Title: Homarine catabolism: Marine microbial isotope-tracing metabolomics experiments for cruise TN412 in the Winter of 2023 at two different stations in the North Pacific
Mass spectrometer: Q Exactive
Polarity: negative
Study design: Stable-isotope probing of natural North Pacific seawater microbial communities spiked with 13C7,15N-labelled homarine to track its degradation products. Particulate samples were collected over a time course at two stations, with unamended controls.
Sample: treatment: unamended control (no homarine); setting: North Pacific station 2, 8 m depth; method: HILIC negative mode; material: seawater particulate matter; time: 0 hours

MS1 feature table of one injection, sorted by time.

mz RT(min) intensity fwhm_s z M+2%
118.040 3.10 5.2e5 9 1 -
131.035 3.10 5.1e5 14 - -
130.040 3.10 4.8e5 16 - -
122.035 3.10 4.3e5 10 - -
171.067 3.10 3.8e5 16 1 -
157.051 3.10 3.4e5 15 - -
146.071 3.10 2.5e5 17 - -
144.056 3.10 2.2e5 14 - -
149.046 3.10 2.1e5 17 - -
172.062 3.10 2.0e5 13 - -
173.083 3.10 1.8e5 19 - -
89.013 3.10 1.5e5 20 - -
187.062 3.10 1.3e5 10 - -
190.073 3.10 1.2e5 10 - -
160.051 3.10 1.2e5 10 - -
202.073 3.10 1.1e5 17 - -
119.024 3.10 1.1e5 10 - -
96.959 3.10 1.1e5 17 - -
216.089 3.10 1.0e5 16 - -
184.062 3.10 1.0e5 9 - -
79.029 3.10 1.0e5 10 - -
210.078 3.10 8.8e4 10 - -
151.062 3.10 8.2e4 21 - -
188.057 3.10 7.5e4 10 - -
228.089 3.10 7.5e4 14 - -
191.093 3.10 7.4e4 14 - -
147.030 3.10 7.3e4 12 - -
109.051 3.10 7.1e4 15 - -
146.054 3.10 6.3e4 19 - -
200.057 3.10 5.8e4 16 - -
137.046 3.10 5.4e4 17 - -
227.105 3.10 4.9e4 16 - -
110.035 3.11 4.7e5 12 - -
134.035 3.11 4.0e5 4 - -
186.078 3.11 2.9e5 16 - -
175.062 3.11 2.3e5 9 - -
93.008 3.11 2.2e5 14 - -
125.035 3.11 1.7e5 16 - -
146.035 3.11 1.4e5 13 - -
165.077 3.11 1.4e5 10 - -
174.078 3.11 1.3e5 6 - -
213.089 3.11 1.2e5 12 - -
156.056 3.11 1.1e5 10 - -
117.020 3.11 7.4e4 9 - -
239.106 3.11 6.3e4 19 - -
117.045 3.11 5.4e4 17 - -
215.093 3.11 5.1e4 6 - -
96.044 3.11 4.6e4 17 - -
148.070 3.11 4.3e4 6 - -
61.017 3.13 2.8e5 9 - -
173.046 3.13 1.0e5 14 - -
140.046 3.13 8.3e4 10 - -
124.990 3.14 9.4e4 12 - -
339.905 3.16 4.4e4 19 - -
215.010 3.18 5.8e4 150 - -
121.029 3.22 1.8e5 50 - -
186.113 3.22 7.5e4 22 - -
170.996 3.22 5.0e4 92 - -
61.043 3.24 4.3e4 11 - -
61.028 3.25 6.0e4 8 - -
182.012 3.27 6.2e4 20 - -
114.935 3.30 9.1e4 9 - -
127.003 3.30 4.7e4 14 - -
335.900 3.30 4.6e4 51 - -
473.283 3.31 4.9e4 17 - -
61.001 3.33 1.6e5 4 - -
147.030 3.34 4.3e4 9 - -
94.003 3.39 6.5e4 8 - -
109.051 3.39 4.9e4 12 - -
85.040 3.39 4.7e4 6 - -
123.019 3.39 4.4e4 14 - -
214.080 3.40 1.5e5 113 - -
114.935 3.42 6.6e4 9 - -
122.035 3.44 2.1e5 13 - -
138.030 3.44 6.3e4 13 - -
211.912 3.44 5.2e4 19 - -
146.054 3.44 4.9e4 12 - -
93.028 3.44 4.2e4 5 - -
79.029 3.45 6.3e4 10 - -
126.952 3.54 6.3e4 10 - -
61.004 3.54 5.2e4 16 - -
148.112 3.56 4.8e4 19 - -
114.935 3.59 7.0e4 8 - -
151.006 3.59 5.4e4 18 - -
184.007 3.59 5.0e4 29 - -
89.023 3.59 5.0e4 32 - -
212.132 3.63 4.5e4 52 - -
133.991 3.65 1.3e5 6 - -
134.046 3.65 4.3e4 15 - -
210.078 3.67 7.9e4 8 - -
199.073 3.67 6.9e4 5 - -
178.026 3.67 5.4e4 8 - -
176.082 3.67 5.2e4 22 - -
230.105 3.67 4.9e4 11 - -
243.100 3.67 4.7e4 4 - -
193.073 3.67 4.6e4 7 - -
61.017 3.70 3.9e5 18 - -
133.991 3.71 2.0e5 9 - -
189.089 3.74 5.9e4 10 - -
61.037 3.74 4.3e4 13 - -
